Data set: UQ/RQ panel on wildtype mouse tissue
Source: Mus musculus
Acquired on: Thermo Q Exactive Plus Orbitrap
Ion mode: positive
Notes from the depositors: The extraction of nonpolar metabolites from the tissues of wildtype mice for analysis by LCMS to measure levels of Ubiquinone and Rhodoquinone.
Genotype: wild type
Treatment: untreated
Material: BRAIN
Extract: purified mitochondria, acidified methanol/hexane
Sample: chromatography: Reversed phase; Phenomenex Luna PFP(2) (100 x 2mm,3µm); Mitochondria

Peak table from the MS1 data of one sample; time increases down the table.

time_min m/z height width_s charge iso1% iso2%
0.79 643.905 2.9e4 2 - - -
0.79 729.573 2.9e4 30 - - -
0.79 913.571 2.7e4 2 - - -
0.79 876.556 5.7e4 1 - - -
0.80 650.372 6.1e4 1 1 47 -
0.80 952.770 3.3e4 7 - - -
0.80 643.399 3.3e4 2 - - -
0.81 875.734 6.6e4 23 - - -
0.81 837.662 2.8e4 1 - - -
0.81 636.257 2.9e4 3 - - -
0.81 802.705 6.2e4 13 - - -
0.82 614.276 9.9e4 3 1 35 14
0.82 652.226 3.3e4 3 - - -
0.82 801.685 1.3e5 68 - - -
0.82 630.251 9.3e4 2 1 34 -
0.82 706.536 6.9e4 24 1 47 -
0.82 625.246 5.1e4 3 - - -
0.82 604.250 4.9e4 2 1 29 -
0.82 926.540 2.8e4 1 - - -
0.82 650.266 2.8e4 2 - - -
0.82 623.216 4.0e4 3 1 53 -
0.82 934.571 3.0e4 1 - - -
0.82 668.413 2.7e4 3 2 101 -
0.82 626.240 2.7e4 2 - - -
0.82 877.533 3.1e4 2 - - -
0.82 899.730 3.1e4 13 - - -
0.82 818.714 2.8e4 12 - - -
0.83 614.409 9.1e4 2 1 34 -
0.83 686.201 8.0e4 214 - - -
0.83 619.365 6.1e4 2 - - -
0.83 985.628 3.0e4 3 - - -
0.83 913.573 3.2e4 9 - - -
0.84 833.245 3.4e4 10 - - -
0.84 733.557 1.0e5 1 - - -
0.84 800.529 7.1e4 4 - - -
0.84 933.554 4.0e4 2 - - -
0.84 903.592 3.5e4 1 - - -
0.84 759.558 1.3e5 1 - - -
0.85 839.543 2.7e4 2 - - -
0.85 616.461 3.0e4 2 - - -
